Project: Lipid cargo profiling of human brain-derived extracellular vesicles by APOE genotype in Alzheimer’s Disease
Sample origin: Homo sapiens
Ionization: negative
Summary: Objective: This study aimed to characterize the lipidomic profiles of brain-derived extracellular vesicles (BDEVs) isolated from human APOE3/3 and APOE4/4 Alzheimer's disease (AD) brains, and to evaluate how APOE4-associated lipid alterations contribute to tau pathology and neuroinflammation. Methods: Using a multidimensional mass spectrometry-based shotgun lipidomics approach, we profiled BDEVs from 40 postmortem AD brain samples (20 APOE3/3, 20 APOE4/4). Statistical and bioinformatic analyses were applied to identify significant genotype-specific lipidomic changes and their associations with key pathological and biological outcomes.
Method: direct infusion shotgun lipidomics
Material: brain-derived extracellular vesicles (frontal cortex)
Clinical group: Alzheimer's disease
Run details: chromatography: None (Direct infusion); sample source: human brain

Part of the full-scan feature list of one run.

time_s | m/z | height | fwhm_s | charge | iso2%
2 | 611.098 | 3.9e5 | 5 | - | -
2 | 621.358 | 2.8e5 | 5 | - | -
2 | 559.955 | 2.3e5 | 14 | - | -
2 | 657.366 | 1.4e5 | 5 | - | -
2 | 875.932 | 1.1e5 | 15 | - | -
2 | 623.355 | 8.1e4 | 3 | - | -
3 | 627.562 | 5.5e5 | 16 | - | -
3 | 925.929 | 1.0e5 | 14 | - | -
3 | 599.530 | 7.7e5 | 15 | - | -
3 | 820.856 | 4.2e5 | 14 | - | -
3 | 733.261 | 3.2e5 | 16 | 1 | -
3 | 742.542 | 2.5e5 | 30 | - | -
3 | 727.549 | 1.9e5 | 30 | - | -
3 | 767.545 | 1.2e5 | 15 | - | -
3 | 767.941 | 9.8e4 | 3 | - | -
3 | 776.561 | 9.5e4 | 11 | - | -
3 | 958.923 | 9.2e4 | 7 | - | -
3 | 831.527 | 8.2e4 | 12 | - | -
4 | 576.956 | 1.5e5 | 16 | - | -
4 | 872.533 | 8.4e4 | 30 | - | -
4 | 827.563 | 1.5e5 | 20 | - | -
4 | 918.838 | 8.3e4 | 15 | - | -
5 | 696.375 | 9.0e4 | 8 | - | -
5 | 852.846 | 2.9e5 | 16 | 1 | -
5 | 766.541 | 2.2e5 | 40 | - | -
5 | 818.491 | 1.6e5 | 15 | 1 | -
5 | 720.862 | 1.5e5 | 15 | - | -
5 | 608.322 | 8.0e4 | 3 | - | -
6 | 852.507 | 8.8e4 | 40 | - | -
6 | 828.507 | 8.6e4 | 30 | - | -
6 | 858.931 | 7.9e4 | 13 | 1 | -
6 | 820.566 | 1.9e5 | 30 | - | -
6 | 915.646 | 8.1e4 | 7 | - | -
7 | 726.546 | 3.4e5 | 30 | - | -
7 | 700.530 | 2.8e5 | 30 | - | -
7 | 750.547 | 2.6e5 | 30 | 1 | -
7 | 889.674 | 1.1e5 | 29 | - | -
7 | 942.928 | 9.1e4 | 21 | - | -
7 | 849.664 | 8.8e4 | 10 | - | -
7 | 913.585 | 8.0e4 | 16 | - | -
8 | 786.854 | 3.8e5 | 21 | - | -
8 | 738.542 | 8.6e4 | 30 | - | -
8 | 849.645 | 1.9e5 | 41 | 1 | -
8 | 736.507 | 9.3e4 | 40 | - | -
9 | 716.525 | 2.1e5 | 40 | - | -
9 | 821.570 | 1.2e5 | 30 | - | -
9 | 584.953 | 9.7e4 | 14 | - | -
9 | 908.927 | 7.7e4 | 12 | - | -
9 | 624.955 | 8.1e4 | 4 | - | -
10 | 743.545 | 1.5e5 | 30 | - | -
11 | 844.565 | 9.0e4 | 41 | - | -
11 | 674.269 | 3.1e5 | 41 | - | -
11 | 698.288 | 2.0e5 | 25 | - | -
12 | 973.787 | 2.1e5 | 30 | - | -
13 | 659.540 | 9.2e4 | 37 | - | -
13 | 808.529 | 8.7e4 | 20 | - | -
14 | 864.652 | 1.4e5 | 30 | - | -
14 | 749.536 | 1.2e5 | 16 | - | -
14 | 701.533 | 1.1e5 | 36 | - | -
15 | 737.495 | 8.6e4 | 14 | - | -
16 | 863.615 | 8.2e4 | 15 | - | -
16 | 859.665 | 1.2e5 | 36 | - | -
17 | 778.579 | 1.2e5 | 31 | - | -
18 | 749.535 | 1.1e5 | 6 | - | -
19 | 761.555 | 8.8e4 | 6 | - | -
19 | 739.006 | 7.7e4 | 26 | - | -
19 | 768.517 | 1.0e5 | 41 | - | -
19 | 726.482 | 8.1e4 | 14 | - | -
20 | 860.641 | 4.0e5 | 30 | - | -
20 | 657.525 | 3.4e5 | 42 | - | -
20 | 822.582 | 3.3e5 | 30 | - | -
20 | 766.518 | 2.9e5 | 41 | - | -
20 | 766.574 | 2.9e5 | 41 | - | -
20 | 737.539 | 1.8e5 | 40 | - | -
20 | 918.669 | 1.7e5 | 9 | - | -
20 | 771.537 | 1.5e5 | 38 | - | -
20 | 792.535 | 1.3e5 | 41 | 1 | -
20 | 807.554 | 1.3e5 | 16 | - | -
20 | 728.563 | 1.1e5 | 30 | - | -
20 | 793.601 | 1.1e5 | 12 | - | -
20 | 975.786 | 9.3e4 | 47 | - | -
22 | 777.567 | 9.8e4 | 46 | - | -
22 | 807.505 | 9.1e4 | 14 | - | -
22 | 675.272 | 8.0e4 | 40 | - | -
22 | 845.613 | 7.7e4 | 5 | - | -
24 | 769.537 | 3.3e5 | 41 | - | -
24 | 768.570 | 9.8e4 | 47 | - | -
25 | 794.550 | 2.4e6 | 41 | - | -
25 | 672.273 | 1.2e6 | 41 | - | -
25 | 673.265 | 8.0e5 | 30 | - | -
25 | 797.550 | 3.2e5 | 36 | - | -
25 | 806.550 | 1.8e5 | 30 | - | -
25 | 819.521 | 1.5e5 | 9 | - | -
25 | 826.563 | 1.3e5 | 28 | - | -
25 | 848.656 | 1.1e5 | 5 | - | -
25 | 865.580 | 1.1e5 | 40 | - | -
25 | 751.530 | 9.6e4 | 24 | - | -
25 | 740.502 | 9.5e4 | 30 | - | -
25 | 631.509 | 8.0e4 | 14 | - | -
25 | 851.530 | 8.0e4 | 24 | - | -
25 | 654.364 | 7.9e4 | 43 | - | -
25 | 796.517 | 1.7e5 | 11 | - | -
25 | 620.421 | 1.6e5 | 19 | - | -
25 | 874.656 | 1.4e5 | 9 | - | -
25 | 778.518 | 1.1e5 | 25 | - | -
25 | 742.335 | 8.1e4 | 5 | - | -
28 | 862.657 | 4.3e5 | 41 | - | -
28 | 919.640 | 1.9e5 | 41 | - | -
28 | 848.641 | 1.9e5 | 9 | - | -
28 | 762.523 | 1.5e5 | 29 | - | -
28 | 816.539 | 1.4e5 | 30 | - | -
28 | 749.535 | 1.2e5 | 9 | - | -
28 | 824.578 | 1.2e5 | 9 | - | -
28 | 714.303 | 9.6e4 | 38 | - | -
28 | 655.509 | 1.9e5 | 41 | - | -
28 | 918.668 | 1.7e5 | 21 | 1 | -
28 | 941.808 | 1.7e5 | 5 | - | -
28 | 974.791 | 1.7e5 | 13 | - | -
28 | 837.586 | 1.5e5 | 32 | - | -
28 | 738.504 | 1.2e5 | 12 | - | -
28 | 874.611 | 1.2e5 | 10 | - | -
28 | 916.523 | 8.7e4 | 18 | - | -
28 | 875.660 | 8.2e4 | 40 | - | -
28 | 698.974 | 7.9e4 | 17 | - | -
29 | 684.589 | 2.5e5 | 29 | - | -
29 | 859.537 | 1.5e5 | 9 | - | -
29 | 696.608 | 1.5e5 | 41 | - | -
29 | 902.606 | 1.0e5 | 17 | - | -
29 | 737.495 | 9.6e4 | 12 | - | -
29 | 865.505 | 8.7e4 | 15 | - | -
29 | 627.533 | 7.9e4 | 2 | - | -
29 | 671.269 | 2.8e6 | 41 | - | -
29 | 796.545 | 7.0e5 | 41 | - | -
29 | 847.648 | 3.2e5 | 40 | - | -
29 | 884.539 | 2.0e5 | 50 | - | -
29 | 725.479 | 1.6e5 | 27 | - | -
29 | 846.642 | 1.4e5 | 5 | - | -
29 | 876.672 | 1.4e5 | 40 | - | -
29 | 708.439 | 9.7e4 | 35 | - | -
29 | 774.967 | 9.4e4 | 30 | - | -
29 | 676.385 | 8.4e4 | 4 | - | -
29 | 817.506 | 8.4e4 | 20 | - | -
30 | 673.483 | 3.6e5 | 41 | - | -
30 | 905.661 | 2.4e5 | 41 | - | -
30 | 858.662 | 2.2e5 | 30 | - | -
30 | 680.512 | 2.0e5 | 30 | - | -
30 | 933.538 | 1.9e5 | 13 | - | -
30 | 782.536 | 1.3e5 | 41 | 1 | -
30 | 699.982 | 1.2e5 | 21 | - | -
30 | 762.568 | 1.2e5 | 15 | - | -
30 | 739.511 | 9.9e4 | 30 | - | -
30 | 865.657 | 9.0e4 | 41 | - | -
30 | 715.005 | 8.7e4 | 8 | - | -
30 | 698.473 | 8.6e4 | 9 | - | -
32 | 877.676 | 7.8e4 | 40 | - | -
33 | 820.515 | 1.9e5 | 21 | - | -
33 | 910.556 | 1.1e5 | 17 | - | -
33 | 773.555 | 8.8e4 | 41 | - | -
33 | 700.486 | 7.7e4 | 35 | - | -
33 | 888.570 | 1.9e5 | 12 | - | -
35 | 712.488 | 2.5e5 | 29 | - | -
35 | 833.556 | 1.7e5 | 34 | - | -
35 | 710.625 | 8.5e4 | 52 | - | -
36 | 788.547 | 1.2e7 | 41 | 1 | 14
36 | 885.552 | 3.7e6 | 41 | 1 | -
36 | 888.626 | 3.4e6 | 41 | 1 | -
36 | 600.514 | 2.7e6 | 11 | 1 | 32
36 | 835.535 | 2.2e6 | 46 | 1 | -
36 | 787.535 | 1.3e6 | 46 | - | -
36 | 795.553 | 1.1e6 | 41 | - | -
36 | 682.593 | 1.0e6 | 41 | 1 | -
36 | 747.520 | 9.6e5 | 11 | 1 | 12
36 | 814.563 | 9.1e5 | 41 | - | -
36 | 838.563 | 8.1e5 | 11 | 1 | -
36 | 903.645 | 8.1e5 | 41 | 1 | -
36 | 768.534 | 8.0e5 | 41 | - | -
36 | 758.536 | 8.0e5 | 46 | 1 | -
36 | 816.579 | 7.9e5 | 46 | 1 | -
36 | 810.531 | 7.6e5 | 46 | 1 | -
36 | 800.547 | 7.2e5 | 17 | - | -
36 | 765.570 | 7.1e5 | 41 | - | -
36 | 846.552 | 6.8e5 | 30 | - | -
36 | 773.536 | 6.7e5 | 38 | - | -
36 | 774.531 | 6.5e5 | 46 | 1 | -
36 | 892.621 | 6.4e5 | 40 | 1 | 15
36 | 812.548 | 6.4e5 | 41 | - | -
36 | 808.552 | 5.7e5 | 41 | 1 | -
36 | 844.646 | 5.5e5 | 12 | 1 | 24
36 | 891.646 | 5.5e5 | 41 | 1 | -
36 | 848.546 | 5.4e5 | 16 | 1 | 24
36 | 702.518 | 5.2e5 | 41 | - | -
36 | 785.555 | 5.1e5 | 39 | - | -
36 | 629.493 | 5.0e5 | 12 | - | -
36 | 802.563 | 4.5e5 | 21 | 1 | -
36 | 866.594 | 4.3e5 | 47 | 1 | -
36 | 918.637 | 3.9e5 | 41 | - | -
36 | 840.579 | 3.9e5 | 41 | 1 | -
36 | 679.509 | 3.8e5 | 41 | - | -
36 | 883.537 | 3.8e5 | 40 | - | -
36 | 770.534 | 3.6e5 | 41 | - | -
36 | 759.520 | 3.2e5 | 41 | - | -
36 | 775.552 | 2.9e5 | 46 | - | -
36 | 713.495 | 2.7e5 | 30 | - | -
36 | 822.531 | 2.7e5 | 16 | 1 | -
36 | 876.627 | 2.7e5 | 41 | 1 | -
36 | 863.660 | 2.6e5 | 12 | - | -
36 | 842.595 | 2.6e5 | 41 | 1 | -
36 | 861.553 | 2.5e5 | 12 | - | -
36 | 878.606 | 2.2e5 | 12 | - | -
36 | 921.656 | 2.2e5 | 41 | 1 | -
36 | 725.998 | 2.1e5 | 26 | - | -
36 | 861.644 | 2.1e5 | 41 | 1 | -
36 | 810.568 | 2.1e5 | 11 | - | -
36 | 745.505 | 2.1e5 | 26 | - | -
36 | 844.537 | 2.0e5 | 11 | 1 | -
36 | 767.567 | 1.9e5 | 40 | - | -
36 | 684.609 | 1.8e5 | 41 | - | -
36 | 934.668 | 1.7e5 | 12 | - | -
36 | 909.553 | 1.7e5 | 10 | - | -
36 | 823.585 | 1.7e5 | 10 | - | -
36 | 744.558 | 1.6e5 | 10 | - | -
36 | 744.520 | 1.6e5 | 30 | - | -
36 | 807.538 | 1.6e5 | 17 | - | -
36 | 804.520 | 1.6e5 | 7 | - | -
36 | 914.642 | 1.5e5 | 25 | - | -
36 | 932.526 | 1.3e5 | 12 | - | -
36 | 942.811 | 1.3e5 | 7 | - | -
36 | 862.612 | 1.2e5 | 10 | 1 | -
36 | 834.624 | 1.2e5 | 12 | - | -
36 | 757.505 | 1.1e5 | 12 | 1 | -
36 | 850.526 | 1.1e5 | 10 | - | -
36 | 880.500 | 1.1e5 | 10 | - | -
36 | 828.579 | 1.1e5 | 7 | - | -
36 | 812.511 | 1.1e5 | 10 | - | -
36 | 772.516 | 1.1e5 | 26 | - | -
36 | 659.552 | 1.1e5 | 6 | - | -
36 | 854.521 | 1.0e5 | 7 | - | -
36 | 870.517 | 1.0e5 | 10 | - | -
36 | 821.519 | 9.7e4 | 12 | - | -
36 | 872.568 | 9.6e4 | 6 | - | -
36 | 622.374 | 9.4e4 | 12 | - | -
36 | 637.356 | 9.1e4 | 12 | - | -
36 | 725.515 | 8.8e4 | 17 | - | -
36 | 805.505 | 8.7e4 | 16 | - | -
36 | 627.478 | 8.6e4 | 6 | - | -
36 | 680.577 | 8.3e4 | 11 | - | -
36 | 840.540 | 8.1e4 | 31 | - | -
36 | 717.529 | 7.9e4 | 42 | - | -
36 | 842.521 | 7.6e4 | 12 | - | -
36 | 786.569 | 3.5e5 | 16 | - | -
36 | 747.500 | 2.7e5 | 32 | - | -
36 | 804.542 | 1.9e5 | 41 | - | -
36 | 780.520 | 1.7e5 | 27 | - | -
36 | 826.564 | 1.5e5 | 8 | - | -
36 | 812.583 | 1.5e5 | 12 | - | -
36 | 767.522 | 1.4e5 | 10 | - | -
36 | 650.369 | 1.1e5 | 10 | - | -
36 | 934.541 | 1.0e5 | 11 | - | -
36 | 830.556 | 9.0e4 | 12 | - | -
36 | 896.568 | 8.7e4 | 15 | - | -
36 | 761.555 | 7.8e4 | 12 | - | -
36 | 892.932 | 7.7e4 | 16 | - | -
36 | 731.490 | 7.6e4 | 37 | - | -
37 | 559.288 | 9.0e4 | 62 | - | -
38 | 868.608 | 9.1e4 | 41 | - | -
38 | 739.006 | 1.2e5 | 12 | - | -
38 | 887.613 | 1.1e5 | 43 | - | -
38 | 737.998 | 9.0e4 | 26 | - | -
39 | 725.496 | 2.5e5 | 30 | - | -
39 | 698.473 | 9.5e4 | 11 | - | -
39 | 619.919 | 3.3e5 | 12 | - | -
39 | 743.489 | 1.3e5 | 6 | - | -
39 | 901.548 | 1.2e5 | 11 | 1 | -
39 | 760.554 | 1.1e5 | 35 | - | -
39 | 870.552 | 9.9e4 | 63 | - | -
39 | 942.928 | 9.9e4 | 7 | - | -
39 | 565.335 | 9.8e4 | 12 | - | -
39 | 875.932 | 8.0e4 | 3 | - | -
39 | 682.396 | 7.7e4 | 17 | - | -
40 | 726.503 | 2.3e5 | 26 | - | -
40 | 699.480 | 1.5e5 | 9 | - | -
40 | 724.488 | 1.4e5 | 41 | - | -
40 | 882.516 | 1.4e5 | 17 | - | -
40 | 879.610 | 1.3e5 | 29 | - | -
40 | 797.534 | 1.2e5 | 17 | - | -
40 | 756.520 | 1.0e5 | 41 | - | -
40 | 736.407 | 8.7e4 | 41 | - | -
40 | 807.505 | 8.3e4 | 10 | - | -
40 | 910.941 | 8.2e4 | 20 | - | -
40 | 786.531 | 2.8e6 | 46 | - | -
40 | 784.552 | 1.0e6 | 46 | - | -
40 | 760.515 | 5.9e5 | 46 | 1 | -
40 | 824.547 | 5.9e5 | 46 | - | -
40 | 857.521 | 5.7e5 | 46 | - | -
40 | 815.566 | 4.8e5 | 41 | - | -
40 | 699.499 | 3.5e5 | 41 | - | -
40 | 863.568 | 3.5e5 | 41 | - | -
40 | 847.555 | 3.5e5 | 40 | - | -
40 | 813.551 | 3.4e5 | 41 | - | -
40 | 693.473 | 2.8e5 | 18 | - | -
40 | 771.520 | 2.7e5 | 12 | 1 | -
40 | 754.540 | 2.5e5 | 12 | - | -
40 | 931.522 | 2.5e5 | 24 | - | -
40 | 727.511 | 1.9e5 | 11 | 2 | -
40 | 886.610 | 1.8e5 | 47 | - | -
40 | 892.537 | 1.8e5 | 12 | 1 | -
40 | 803.530 | 1.7e5 | 11 | - | -
40 | 872.677 | 1.6e5 | 11 | - | -
40 | 833.521 | 1.5e5 | 7 | - | -
40 | 795.521 | 1.5e5 | 24 | - | -
40 | 798.533 | 1.4e5 | 18 | - | -
40 | 862.557 | 1.3e5 | 11 | - | -
40 | 764.525 | 1.3e5 | 10 | - | -
40 | 776.558 | 1.3e5 | 8 | - | -
40 | 809.518 | 1.3e5 | 17 | - | -
40 | 588.332 | 1.2e5 | 12 | - | -
40 | 853.581 | 1.1e5 | 8 | - | -
40 | 900.626 | 9.8e4 | 19 | - | -
40 | 731.525 | 9.8e4 | 4 | - | -
40 | 756.557 | 9.5e4 | 17 | - | -
40 | 915.646 | 9.4e4 | 38 | - | -
40 | 830.594 | 8.7e4 | 6 | - | -
40 | 801.514 | 8.3e4 | 8 | - | -
40 | 849.664 | 8.2e4 | 14 | - | -
40 | 860.535 | 8.1e4 | 22 | - | -
40 | 564.296 | 7.8e4 | 18 | - | -
40 | 696.375 | 7.8e4 | 32 | - | -
41 | 822.565 | 8.8e4 | 38 | - | -
43 | 916.523 | 7.7e4 | 24 | - | -
44 | 887.560 | 5.9e5 | 6 | - | -
44 | 640.348 | 3.2e5 | 17 | - | -
44 | 800.511 | 1.7e5 | 17 | - | -
44 | 711.481 | 1.7e5 | 5 | - | -
44 | 674.486 | 1.6e5 | 46 | - | -
44 | 856.500 | 1.0e5 | 35 | - | -
44 | 949.532 | 9.6e4 | 3 | - | -
44 | 648.353 | 8.9e4 | 4 | - | -
44 | 608.322 | 8.3e4 | 33 | - | -
44 | 619.418 | 4.0e5 | 9 | - | -
44 | 755.545 | 1.1e5 | 6 | - | -
44 | 746.509 | 8.1e4 | 15 | - | -
44 | 817.543 | 7.8e4 | 47 | - | -
44 | 776.438 | 7.8e4 | 5 | - | -
45 | 714.501 | 1.3e5 | 21 | - | -
45 | 678.364 | 7.7e4 | 7 | - | -
46 | 858.524 | 2.9e5 | 53 | - | -
46 | 835.571 | 1.2e5 | 6 | - | -
46 | 674.369 | 8.0e4 | 5 | - | -
50 | 788.547 | 1.3e7 | 16 | 1 | -
50 | 885.552 | 3.7e6 | 7 | - | -
50 | 888.626 | 3.0e6 | 4 | 1 | -
50 | 834.532 | 3.0e6 | 16 | 1 | -
50 | 786.532 | 2.6e6 | 16 | 1 | -
50 | 600.514 | 2.6e6 | 7 | 1 | -
50 | 794.550 | 2.0e6 | 4 | - | -
50 | 902.642 | 1.2e6 | 4 | - | -
50 | 906.637 | 1.2e6 | 4 | - | -
50 | 701.515 | 1.2e6 | 8 | - | -
50 | 916.658 | 1.1e6 | 9 | 1 | -
50 | 904.621 | 9.6e5 | 4 | - | -
50 | 810.531 | 7.3e5 | 16 | - | -
50 | 812.548 | 7.0e5 | 16 | - | -
50 | 800.547 | 6.8e5 | 16 | 1 | -
50 | 846.552 | 6.5e5 | 4 | - | -
50 | 816.579 | 6.4e5 | 9 | 1 | -
50 | 857.521 | 5.6e5 | 8 | - | -
50 | 802.563 | 4.6e5 | 7 | - | -
50 | 840.579 | 4.0e5 | 4 | 1 | -
50 | 839.566 | 3.9e5 | 16 | - | -
50 | 837.551 | 3.5e5 | 55 | - | -
50 | 802.527 | 3.2e5 | 16 | - | -
50 | 836.583 | 3.1e5 | 4 | - | -
50 | 759.520 | 3.1e5 | 7 | - | -
50 | 775.552 | 2.9e5 | 4 | - | -
50 | 657.525 | 2.9e5 | 6 | - | -
50 | 806.534 | 2.8e5 | 16 | - | -
50 | 832.553 | 2.8e5 | 6 | - | -
50 | 825.550 | 2.6e5 | 54 | - | -
50 | 842.594 | 2.6e5 | 7 | - | -
50 | 791.557 | 2.6e5 | 15 | 1 | -
50 | 713.998 | 2.5e5 | 4 | - | -
50 | 558.285 | 2.4e5 | 15 | - | -
50 | 747.500 | 2.4e5 | 4 | 1 | -
50 | 864.575 | 2.3e5 | 12 | - | -
50 | 852.578 | 2.0e5 | 4 | - | -
50 | 636.353 | 1.8e5 | 16 | - | -
50 | 810.568 | 1.6e5 | 8 | 1 | -
50 | 700.502 | 1.6e5 | 38 | - | -
50 | 559.954 | 1.6e5 | 10 | - | -
50 | 724.990 | 1.5e5 | 3 | - | -
50 | 933.538 | 1.5e5 | 7 | - | -
50 | 858.662 | 1.4e5 | 7 | - | -
50 | 769.505 | 1.2e5 | 4 | - | -
50 | 900.626 | 1.1e5 | 7 | - | -
50 | 814.527 | 1.1e5 | 6 | - | -
50 | 739.006 | 1.1e5 | 6 | - | -
50 | 813.586 | 1.1e5 | 4 | - | -
50 | 772.517 | 9.6e4 | 8 | - | -
50 | 668.380 | 9.5e4 | 34 | - | -
50 | 854.522 | 9.2e4 | 3 | - | -
